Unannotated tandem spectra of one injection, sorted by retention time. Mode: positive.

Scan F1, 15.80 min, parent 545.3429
184.009 100
185.091 9
367.127 3
446.384 4
447.340 5
485.156 6
510.265 3
526.364 52
527.370 87
528.282 4

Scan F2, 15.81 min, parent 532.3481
319.105 14
375.167 100
431.228 24
487.290 4

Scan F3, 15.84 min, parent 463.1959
111.019 15
117.009 13
147.018 12
163.050 13
193.060 13
211.070 11
257.030 100
353.183 12
407.097 26
463.195 66

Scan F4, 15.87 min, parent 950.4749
366.271 46
432.247 43
629.336 50
666.287 51
865.136 43
890.438 86
907.375 41
922.567 42
932.588 100
933.557 86

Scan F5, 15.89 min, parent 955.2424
240.965 18
258.975 5
333.026 8
431.132 5
453.022 21
469.145 5
493.054 98
509.084 100
509.271 23
527.094 21

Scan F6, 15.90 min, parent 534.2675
320.108 7
321.109 5
335.033 7
375.169 14
376.171 79
377.173 100
432.232 27
433.235 67
489.296 24
534.262 9

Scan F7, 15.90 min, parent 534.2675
432.329 12
433.322 16
488.330 28
489.292 100

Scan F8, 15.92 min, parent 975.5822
319.105 11
320.109 8
375.168 91
376.171 100
377.173 35
431.229 31
432.232 42
433.235 18
487.290 5
488.295 7

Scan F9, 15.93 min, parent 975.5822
319.030 8
375.142 47
376.140 50
377.111 17
431.217 30
432.216 46
433.237 18
487.336 57
488.297 100
489.285 54

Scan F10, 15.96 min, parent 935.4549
375.268 14
391.096 23
392.135 22
432.219 13
447.126 87
448.115 100
449.140 57
487.319 17
488.297 41
489.374 23

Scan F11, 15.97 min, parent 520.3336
184.049 100
418.184 12
433.177 6
502.446 65
503.710 4
504.484 19

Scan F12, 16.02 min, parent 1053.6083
408.370 13
509.295 13
511.060 9
585.343 33
663.713 14
693.376 7
852.913 5
860.996 4
997.522 100
1018.390 27

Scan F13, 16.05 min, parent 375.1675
263.044 48
319.105 100
375.167 55

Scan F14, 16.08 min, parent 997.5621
263.039 3
509.272 60
510.275 100
511.081 13
511.279 61
550.214 10
551.211 66
569.221 25
959.500 4
997.555 5

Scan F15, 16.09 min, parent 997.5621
509.297 87
510.262 83
511.276 69
549.342 8
550.285 14
551.215 100
939.674 9
940.595 63
941.537 65
942.667 11

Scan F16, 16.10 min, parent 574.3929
114.915 6
128.105 80
258.052 7
325.363 7
375.166 100
376.152 7
389.295 8
429.197 7
431.229 47
505.312 7

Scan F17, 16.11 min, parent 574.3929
128.028 14
335.196 27
389.384 32
431.242 25
438.387 14
447.228 17
448.374 31
487.377 100
547.195 45
556.188 19

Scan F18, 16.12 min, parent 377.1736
119.084 3
263.043 21
264.047 69
265.049 100
320.108 19
321.111 56
375.152 5
377.174 10

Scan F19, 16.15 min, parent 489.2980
131.902 4
319.103 6
320.108 12
321.111 18
374.139 4
375.170 7
376.171 70
377.173 100
431.221 6
433.234 21

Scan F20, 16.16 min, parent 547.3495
100.111 100
101.114 18
133.084 30
165.089 21
184.071 26
207.995 33
319.097 17
376.156 37
431.219 29
432.219 18

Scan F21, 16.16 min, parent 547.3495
336.322 3
460.303 3
487.278 100
488.266 7
529.506 9
530.382 61
531.272 5

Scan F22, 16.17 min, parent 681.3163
194.941 100
293.192 13
470.412 10
552.009 10
555.034 9
594.377 9
609.360 13
624.786 12
663.562 8
664.499 32

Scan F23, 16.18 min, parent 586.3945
487.285 30
488.334 6
525.284 15
526.303 100
527.282 16
530.269 14
545.261 15
563.159 6
568.562 27
569.504 71

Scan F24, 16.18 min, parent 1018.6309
375.151 7
531.254 88
532.257 100
571.192 20
572.196 27
573.192 42
589.203 9
590.210 10
591.200 14
970.250 4

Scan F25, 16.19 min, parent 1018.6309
509.424 3
531.273 100
532.283 82
571.294 30
572.213 51
573.133 48
957.480 5
958.398 3
1000.592 5
1001.293 3

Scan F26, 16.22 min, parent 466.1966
185.240 62
259.101 66
261.230 65
355.310 41
362.275 49
429.217 44
434.513 45
448.533 43
449.181 100
460.097 90

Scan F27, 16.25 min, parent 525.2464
106.049 3
120.965 3
164.007 3
184.070 2
339.286 2
340.288 16
362.270 3
384.254 3
482.236 3
525.244 100

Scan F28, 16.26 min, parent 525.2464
220.779 24
240.280 21
286.310 22
362.797 19
441.191 19
469.228 100
482.309 62
483.307 23
507.656 45
508.790 44

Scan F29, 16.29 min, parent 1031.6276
671.445 31
766.117 25
939.370 35
971.450 28
974.594 51
975.731 100
976.528 21
995.395 29
1009.400 37
1013.317 49

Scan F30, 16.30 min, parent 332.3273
119.084 86
212.235 32
332.327 100

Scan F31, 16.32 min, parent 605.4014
95.084 100
97.100 72
109.100 80
111.116 37
121.100 44
123.115 53
135.115 53
247.238 31
265.249 69
267.264 38

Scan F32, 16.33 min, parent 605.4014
247.313 7
265.169 13
509.296 10
545.283 7
546.331 23
547.366 100
549.408 7
562.113 7
587.528 22
588.483 14

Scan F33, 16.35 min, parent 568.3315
104.106 50
124.998 2
184.071 100
258.107 2
481.224 5
510.275 5
550.321 7
568.332 10

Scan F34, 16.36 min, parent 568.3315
184.030 13
481.246 7
509.403 2
510.274 12
550.298 100
551.292 5

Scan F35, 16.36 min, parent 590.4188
104.106 10
121.063 56
133.084 100
147.079 24
149.094 14
165.089 38
177.110 14
247.203 87
291.228 72
531.241 12

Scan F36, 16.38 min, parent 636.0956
133.084 100
134.087 37
177.110 17
178.113 15
247.202 14
248.208 17
291.228 40
292.231 40
293.234 16
580.220 26

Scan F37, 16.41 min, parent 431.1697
215.069 7
241.192 7
242.984 5
271.239 18
279.058 8
318.948 22
320.945 21
335.141 51
353.260 3
375.110 100

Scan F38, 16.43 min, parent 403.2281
253.128 5
274.176 7
303.103 7
318.065 8
329.113 100
343.256 10
361.214 9
366.250 7
385.274 37
394.353 7

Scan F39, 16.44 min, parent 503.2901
95.084 4
119.084 6
129.053 5
133.099 4
203.176 7
204.180 8
270.226 7
331.278 5
361.270 12
362.272 100

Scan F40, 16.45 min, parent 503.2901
361.281 12
362.254 100
485.290 13
486.410 12

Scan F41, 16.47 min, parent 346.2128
117.087 2
205.118 3
207.077 100
233.109 11
311.160 83
328.250 5

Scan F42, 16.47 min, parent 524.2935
106.049 7
120.965 28
145.996 4
164.006 56
184.071 4
339.285 26
361.270 34
383.251 42
463.209 4
481.227 100

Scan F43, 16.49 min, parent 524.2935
163.973 6
339.248 79
383.283 3
401.245 6
419.277 2
463.225 5
481.206 100
506.268 44
507.337 3

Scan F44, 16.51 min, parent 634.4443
121.063 21
131.068 7
133.084 100
147.079 14
149.094 6
165.089 24
177.110 24
209.114 10
247.202 47
291.228 74

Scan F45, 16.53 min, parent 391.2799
147.019 2
149.021 100
161.034 87
167.031 7
175.013 2
179.044 25
193.098 8
241.059 4
313.154 5
335.040 36

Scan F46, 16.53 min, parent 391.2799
113.144 26
148.971 82
160.987 13
166.977 19
261.097 14
279.107 100
313.174 69
335.011 75
373.317 14
374.170 4

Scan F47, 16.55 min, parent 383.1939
179.195 5
298.032 10
309.174 5
323.249 8
325.261 6
338.208 8
348.270 9
351.184 100
365.134 31
366.245 6

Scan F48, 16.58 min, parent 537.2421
149.043 88
281.047 72
282.048 96
299.057 77
300.058 100
322.910 38
345.973 28
416.032 62
419.846 99
478.859 95

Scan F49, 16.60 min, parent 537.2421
280.940 17
282.047 18
419.935 6
477.207 7
479.106 15
504.052 35
519.495 23
520.129 100
528.309 13
528.938 9

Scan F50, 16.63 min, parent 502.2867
361.296 100
484.331 11
485.371 16

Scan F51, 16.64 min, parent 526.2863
91.053 7
105.068 7
107.084 5
119.084 7
124.998 10
133.099 6
181.023 25
355.278 11
385.268 9
386.272 100

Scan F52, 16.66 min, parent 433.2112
98.983 100
105.032 3
193.098 11
208.951 20
210.947 27
212.944 3
244.994 3
320.915 4
322.912 4
377.085 2

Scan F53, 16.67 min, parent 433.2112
105.013 9
208.862 8
210.877 13
309.118 11
318.907 12
320.894 100
322.944 73
377.187 15
415.184 31
433.208 16

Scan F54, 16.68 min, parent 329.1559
98.983 60
105.069 10
131.047 6
133.063 10
187.109 80
209.093 30
213.125 6
227.140 10
268.260 100
269.186 11

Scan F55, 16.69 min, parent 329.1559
187.117 55
207.154 9
209.139 30
217.107 7
251.038 20
253.037 59
268.266 100
269.186 34
273.219 19
311.177 31

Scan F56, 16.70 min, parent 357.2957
91.053 10
105.032 17
115.037 100
117.068 13
267.964 23
268.991 9
287.003 32
316.854 71
326.849 18
339.230 10

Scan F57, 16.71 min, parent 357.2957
113.115 9
115.029 30
133.050 22
227.149 16
245.117 100
265.294 10
321.165 7
339.257 48
340.296 13
341.110 7

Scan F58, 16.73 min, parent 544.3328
104.106 52
124.998 2
184.071 100
258.107 3
526.322 8
544.332 13

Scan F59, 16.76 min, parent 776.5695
95.079 3
117.089 7
131.068 7
133.084 100
177.109 25
184.071 36
264.044 3
331.214 3
431.005 4
692.734 3

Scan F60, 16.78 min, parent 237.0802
116.967 55
134.977 9
152.987 2
195.033 100
237.080 14

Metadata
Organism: Homo sapiens
Mass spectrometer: LTQ Orbitrap Velos
Sample: treatment: pandemic H1N1 influenza virus (Cal04); method: lipidomics LC-MS/MS, positive mode, C18 column, LTQ Orbitrap Velos; material: cultured lung cells, lipid extract; strain: Calu-3; time: 7 h; extract: MPLEx chloroform/methanol, organic phase (lipids)
Dataset: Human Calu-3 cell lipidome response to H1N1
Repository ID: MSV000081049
